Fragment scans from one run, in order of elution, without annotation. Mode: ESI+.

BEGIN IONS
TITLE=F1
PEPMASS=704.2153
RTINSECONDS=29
127.038 38
145.048 67
163.061 60
185.045 51
191.041 34
200.044 89
203.054 55
209.049 43
272.064 82
281.070 291
282.074 20
362.097 327
363.102 23
365.106 999
366.109 85
441.091 23
END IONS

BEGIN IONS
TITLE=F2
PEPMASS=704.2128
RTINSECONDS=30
127.039 36
145.048 38
163.061 49
185.041 73
191.038 32
200.045 73
203.036 26
203.053 37
272.066 55
277.009 24
281.068 132
325.116 24
362.096 143
363.101 32
365.105 999
366.109 94
END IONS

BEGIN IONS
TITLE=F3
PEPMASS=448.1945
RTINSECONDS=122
230.094 64
259.118 999
260.123 140
284.115 124
285.117 80
301.141 126
302.126 453
303.132 96
319.151 45
406.170 265
407.173 71
448.192 525
END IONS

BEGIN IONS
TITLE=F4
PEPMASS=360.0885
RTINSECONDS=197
117.035 45
145.028 386
146.032 202
149.057 85
170.996 39
177.055 999
178.057 370
179.057 59
201.008 49
207.064 39
219.018 93
237.026 91
255.039 44
261.023 42
279.042 158
322.099 37
END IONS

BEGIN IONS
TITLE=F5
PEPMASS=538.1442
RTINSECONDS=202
106.030 44
145.028 151
177.054 999
178.060 60
185.045 78
203.051 179
261.031 63
268.081 45
279.088 42
321.092 60
339.104 40
353.049 66
379.101 968
380.102 171
395.075 43
END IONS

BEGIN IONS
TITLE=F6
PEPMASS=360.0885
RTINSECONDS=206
98.978 73
117.034 117
134.997 66
145.029 764
146.033 94
149.058 148
177.005 87
177.054 999
178.057 140
189.006 145
201.005 103
219.018 173
231.016 81
237.028 253
249.073 140
287.043 106
315.039 81
333.048 180
END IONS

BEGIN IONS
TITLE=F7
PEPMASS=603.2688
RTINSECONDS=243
227.057 64
245.069 255
246.074 32
263.080 622
264.083 64
281.090 45
415.164 999
416.167 205
417.170 46
433.173 47
END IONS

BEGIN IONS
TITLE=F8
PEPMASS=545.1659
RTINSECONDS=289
119.051 50
145.032 130
147.043 60
175.040 305
177.052 410
178.058 97
207.066 999
208.072 173
END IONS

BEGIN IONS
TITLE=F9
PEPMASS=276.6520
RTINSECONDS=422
95.087 371
104.108 913
107.087 273
112.992 375
124.999 278
130.998 289
136.934 280
149.012 260
154.943 341
167.082 455
172.952 457
184.073 999
195.077 348
198.968 615
216.980 421
223.076 378
228.981 307
255.996 264
END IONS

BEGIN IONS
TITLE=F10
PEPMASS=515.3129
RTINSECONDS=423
86.098 41
104.108 422
146.981 149
184.073 89
198.968 25
216.979 37
313.274 260
314.276 45
437.200 27
449.197 28
459.248 999
460.252 163
478.261 51
478.328 143
479.332 38
485.777 56
486.280 36
515.315 72
END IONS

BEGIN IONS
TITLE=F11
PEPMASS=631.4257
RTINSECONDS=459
133.086 103
231.089 58
247.207 115
319.227 145
335.189 255
335.255 63
336.201 58
337.104 773
338.108 153
339.106 53
353.201 855
354.204 196
371.210 999
372.211 263
373.208 54
491.366 106
492.376 69
631.425 313
END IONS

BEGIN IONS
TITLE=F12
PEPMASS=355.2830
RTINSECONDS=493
81.073 74
95.082 52
175.149 54
317.185 122
335.188 143
355.281 999
END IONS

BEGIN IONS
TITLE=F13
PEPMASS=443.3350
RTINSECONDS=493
107.089 38
109.100 43
135.119 42
136.077 44
175.014 101
175.146 38
231.080 111
249.086 35
287.141 45
317.180 45
335.188 63
443.335 999
END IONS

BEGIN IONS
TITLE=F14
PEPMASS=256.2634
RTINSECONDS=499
88.077 102
102.092 71
116.107 30
256.263 999
END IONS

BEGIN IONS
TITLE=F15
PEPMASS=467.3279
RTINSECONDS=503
95.085 32
130.061 43
132.082 106
144.083 33
146.060 125
159.091 242
160.095 45
170.059 34
188.070 999
189.074 106
205.095 107
465.336 41
END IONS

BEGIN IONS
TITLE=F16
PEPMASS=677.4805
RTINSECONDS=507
184.077 35
353.266 18
575.503 18
576.502 43
577.518 98
578.522 38
675.416 33
677.480 999
END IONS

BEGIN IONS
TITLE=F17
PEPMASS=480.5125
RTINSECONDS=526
228.231 81
256.263 96
478.395 43
480.516 999
END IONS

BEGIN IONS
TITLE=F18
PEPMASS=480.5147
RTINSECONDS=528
228.233 50
256.261 50
478.336 45
480.512 999
END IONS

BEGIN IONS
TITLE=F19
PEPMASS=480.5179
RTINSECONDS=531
228.233 42
256.267 62
284.294 51
478.330 40
480.512 999
END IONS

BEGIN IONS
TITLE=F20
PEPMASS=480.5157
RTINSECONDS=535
228.233 37
256.265 41
478.340 31
480.515 999
END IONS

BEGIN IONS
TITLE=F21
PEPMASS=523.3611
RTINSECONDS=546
184.075 99
209.077 105
211.091 60
267.119 61
270.318 72
314.280 53
463.328 48
521.311 76
521.344 201
523.362 999
END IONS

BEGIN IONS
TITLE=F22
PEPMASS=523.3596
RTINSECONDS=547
109.103 36
184.072 75
211.093 118
267.121 93
270.319 47
313.271 124
463.322 54
521.350 135
523.363 999
END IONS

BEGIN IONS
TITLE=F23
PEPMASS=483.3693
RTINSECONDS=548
97.102 62
107.085 31
125.097 85
171.098 35
189.111 40
228.234 80
256.265 35
284.295 31
463.316 33
480.515 999
481.365 356
481.515 471
483.372 155
END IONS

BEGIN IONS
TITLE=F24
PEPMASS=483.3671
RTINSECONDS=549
97.102 48
125.098 54
168.064 51
228.226 47
256.265 65
480.515 999
481.366 360
481.517 576
483.364 73
END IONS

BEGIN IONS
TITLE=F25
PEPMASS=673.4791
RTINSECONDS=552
121.100 45
123.118 56
184.073 999
185.077 95
239.238 66
261.228 38
263.237 79
313.275 106
317.248 41
573.484 221
574.495 59
575.506 585
576.504 237
577.517 197
578.528 65
END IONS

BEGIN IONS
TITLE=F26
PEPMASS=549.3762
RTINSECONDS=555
165.091 79
380.392 48
411.341 53
411.388 185
412.377 33
547.357 54
549.378 999
END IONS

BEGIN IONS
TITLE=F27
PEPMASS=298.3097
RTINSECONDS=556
102.092 78
256.264 297
257.264 55
298.310 999
END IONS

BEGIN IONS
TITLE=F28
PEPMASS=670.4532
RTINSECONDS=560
95.086 102
135.116 51
155.015 60
170.117 64
239.236 84
243.210 48
261.218 90
263.241 53
313.276 168
318.250 56
573.485 325
574.490 103
575.508 317
576.501 130
667.402 86
667.449 54
668.418 51
670.457 999
END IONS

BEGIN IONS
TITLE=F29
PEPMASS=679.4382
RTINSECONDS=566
197.080 13
211.095 31
213.114 18
227.129 16
423.202 74
424.200 13
483.365 23
491.337 75
492.327 19
505.349 62
506.350 23
578.510 19
579.493 13
676.437 15
677.421 72
679.440 999
END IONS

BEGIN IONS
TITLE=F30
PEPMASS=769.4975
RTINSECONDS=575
176.992 26
184.074 497
194.959 31
195.002 999
196.003 43
261.222 29
263.238 29
337.279 28
575.504 221
576.508 101
577.512 47
597.481 79
598.485 60
599.503 25
629.545 23
756.557 85
769.499 306
END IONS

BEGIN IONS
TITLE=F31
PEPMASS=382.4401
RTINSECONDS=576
382.442 999
END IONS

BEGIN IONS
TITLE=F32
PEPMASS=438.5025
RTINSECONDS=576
95.087 21
121.103 24
123.116 21
137.132 18
149.133 42
165.091 126
177.092 23
438.503 999
END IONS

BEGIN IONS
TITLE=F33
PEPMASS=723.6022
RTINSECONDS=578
86.098 36
120.972 26
184.073 999
185.074 55
577.523 27
600.506 35
601.517 34
603.539 25
622.487 54
623.503 40
625.529 22
629.480 26
720.473 279
721.478 102
723.600 921
END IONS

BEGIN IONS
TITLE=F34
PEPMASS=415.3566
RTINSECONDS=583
95.088 54
107.084 36
135.119 60
137.130 45
145.101 49
147.117 44
149.135 58
157.103 105
159.119 42
175.111 65
177.123 57
253.200 48
317.286 37
379.335 111
380.338 40
397.350 212
398.344 58
415.355 999
END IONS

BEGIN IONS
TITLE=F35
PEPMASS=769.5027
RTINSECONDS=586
95.086 30
125.000 25
176.993 24
184.073 928
185.077 42
195.003 999
196.007 41
239.235 109
415.265 44
575.503 190
576.510 105
597.487 99
598.487 48
599.490 41
601.515 26
633.580 27
756.555 42
769.503 329
END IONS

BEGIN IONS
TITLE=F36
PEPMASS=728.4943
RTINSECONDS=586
184.072 999
185.076 85
265.253 58
277.217 43
337.103 209
575.502 45
589.484 61
601.519 89
603.538 207
604.539 125
605.554 253
606.560 77
629.484 68
631.566 64
725.496 46
726.436 46
726.505 62
728.497 997
END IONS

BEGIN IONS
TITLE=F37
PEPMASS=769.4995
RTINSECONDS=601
176.989 24
184.073 999
185.075 32
195.002 904
196.007 32
277.215 27
351.249 29
575.503 121
576.503 49
577.516 31
597.486 105
598.489 72
601.523 64
615.496 25
631.568 33
766.540 151
767.545 110
769.500 228
END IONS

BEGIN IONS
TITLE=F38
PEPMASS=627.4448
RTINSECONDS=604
177.054 44
233.154 40
541.988 23
542.018 28
623.030 37
624.032 413
624.384 30
625.034 66
627.445 999
END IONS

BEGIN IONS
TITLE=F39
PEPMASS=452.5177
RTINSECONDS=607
450.398 28
450.463 210
452.520 999
END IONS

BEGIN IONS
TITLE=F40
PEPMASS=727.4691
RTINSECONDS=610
148.997 62
184.074 999
185.076 41
247.241 38
599.504 56
603.539 179
604.540 72
605.548 282
606.547 45
627.458 45
631.495 50
631.563 43
704.470 48
704.961 63
724.496 43
725.449 45
725.505 70
727.472 887
END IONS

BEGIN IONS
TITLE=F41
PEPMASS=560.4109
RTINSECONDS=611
120.045 36
123.118 41
145.028 203
177.054 999
178.057 105
405.352 55
406.359 41
542.410 42
END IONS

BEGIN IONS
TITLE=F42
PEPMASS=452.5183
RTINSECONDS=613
228.942 25
450.468 756
452.520 999
END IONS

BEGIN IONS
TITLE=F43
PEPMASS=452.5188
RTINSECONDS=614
187.037 31
450.469 722
452.520 999
END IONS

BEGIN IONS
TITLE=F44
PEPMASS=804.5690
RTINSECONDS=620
117.090 226
157.123 115
175.133 220
184.074 912
186.127 118
233.176 89
389.250 207
447.292 290
448.295 101
505.337 260
563.377 191
575.508 116
621.415 128
659.596 713
660.600 999
661.608 309
679.456 157
801.551 92
END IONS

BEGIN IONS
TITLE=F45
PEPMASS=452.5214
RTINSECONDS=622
187.034 52
450.472 129
452.519 999
END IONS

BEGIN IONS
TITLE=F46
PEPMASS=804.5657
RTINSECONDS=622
117.092 173
157.122 139
175.135 115
184.073 877
371.241 111
389.251 220
445.278 98
447.292 299
505.334 161
563.379 152
621.423 104
622.423 115
659.597 515
660.602 999
661.602 270
679.460 118
737.509 107
738.505 93
END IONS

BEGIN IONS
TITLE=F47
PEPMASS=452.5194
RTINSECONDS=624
187.035 86
450.467 121
452.520 999
END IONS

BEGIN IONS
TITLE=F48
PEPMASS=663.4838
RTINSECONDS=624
135.119 48
145.028 150
177.054 999
178.059 77
313.265 37
521.456 132
522.456 38
523.450 30
661.467 64
END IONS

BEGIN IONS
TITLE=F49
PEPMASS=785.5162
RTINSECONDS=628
184.073 999
185.073 39
475.287 24
533.339 28
603.538 24
605.557 24
649.418 21
762.516 30
785.511 899
END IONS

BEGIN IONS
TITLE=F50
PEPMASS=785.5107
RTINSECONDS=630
125.000 24
184.073 999
185.076 70
262.253 36
562.529 28
591.369 22
762.516 29
763.014 26
783.560 30
785.514 758
END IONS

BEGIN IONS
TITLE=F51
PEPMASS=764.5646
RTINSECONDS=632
175.135 16
184.074 47
195.001 114
262.251 38
535.285 20
575.501 79
576.504 35
577.516 21
578.522 20
597.483 30
599.457 15
603.540 20
761.570 15
764.567 999
END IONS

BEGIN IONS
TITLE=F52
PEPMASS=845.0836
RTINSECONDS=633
99.081 13
115.074 19
337.275 12
389.253 29
447.292 16
505.323 16
563.372 25
621.412 15
622.427 14
680.469 18
737.498 17
795.545 22
842.681 12
843.567 127
845.083 999
END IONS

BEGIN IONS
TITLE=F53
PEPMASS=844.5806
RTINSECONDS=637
215.144 27
447.292 25
505.336 24
575.504 29
621.422 29
841.585 30
844.580 999
END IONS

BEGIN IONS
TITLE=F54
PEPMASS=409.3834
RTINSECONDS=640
81.074 595
121.102 539
135.119 999
145.104 576
147.121 478
149.132 613
159.117 987
163.151 668
173.132 877
186.222 490
201.166 515
215.182 631
242.282 472
409.381 870
END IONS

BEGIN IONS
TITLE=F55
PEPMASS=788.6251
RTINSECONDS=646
184.073 380
245.226 59
262.253 209
263.241 71
280.263 351
281.267 84
298.274 141
328.321 72
572.542 56
590.549 157
591.550 91
599.508 49
608.561 999
609.565 382
610.566 92
626.570 464
627.576 203
785.499 54
END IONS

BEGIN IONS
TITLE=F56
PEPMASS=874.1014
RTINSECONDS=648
117.093 38
157.104 28
184.073 163
186.125 20
447.295 24
505.342 25
563.384 40
597.492 30
599.510 19
621.420 25
679.464 32
737.512 20
795.545 21
870.696 30
871.571 30
871.705 23
872.589 70
874.102 999
END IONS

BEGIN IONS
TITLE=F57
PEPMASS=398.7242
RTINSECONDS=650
95.084 36
200.201 139
228.232 118
396.423 999
END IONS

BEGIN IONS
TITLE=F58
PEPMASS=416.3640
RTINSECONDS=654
122.074 48
150.069 327
151.076 999
152.081 79
163.075 33
177.090 42
191.107 169
414.327 33
414.369 41
416.366 306
END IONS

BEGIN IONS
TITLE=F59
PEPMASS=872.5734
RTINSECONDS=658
87.048 20
184.071 29
200.122 33
359.201 17
417.246 26
475.290 43
533.333 45
591.369 30
597.484 22
649.410 39
707.456 31
765.490 30
850.061 22
869.654 41
870.103 25
870.610 20
870.666 21
872.576 999
END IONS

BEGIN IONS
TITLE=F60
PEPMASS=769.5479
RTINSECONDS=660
184.073 129
195.005 75
239.238 76
245.227 67
250.251 64
262.253 330
263.238 149
264.241 50
313.275 999
314.275 189
337.273 820
338.280 190
513.301 56
572.546 140
575.502 386
576.512 125
590.551 56
752.599 82
END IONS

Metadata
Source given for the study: food metagenome
Mass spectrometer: maXis
Preparation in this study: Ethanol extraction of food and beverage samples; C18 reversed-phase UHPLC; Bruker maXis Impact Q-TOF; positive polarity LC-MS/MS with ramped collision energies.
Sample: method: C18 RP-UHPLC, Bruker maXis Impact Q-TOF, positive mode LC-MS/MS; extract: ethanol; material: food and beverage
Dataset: Global Foodomics dataset 3500
Keywords: food
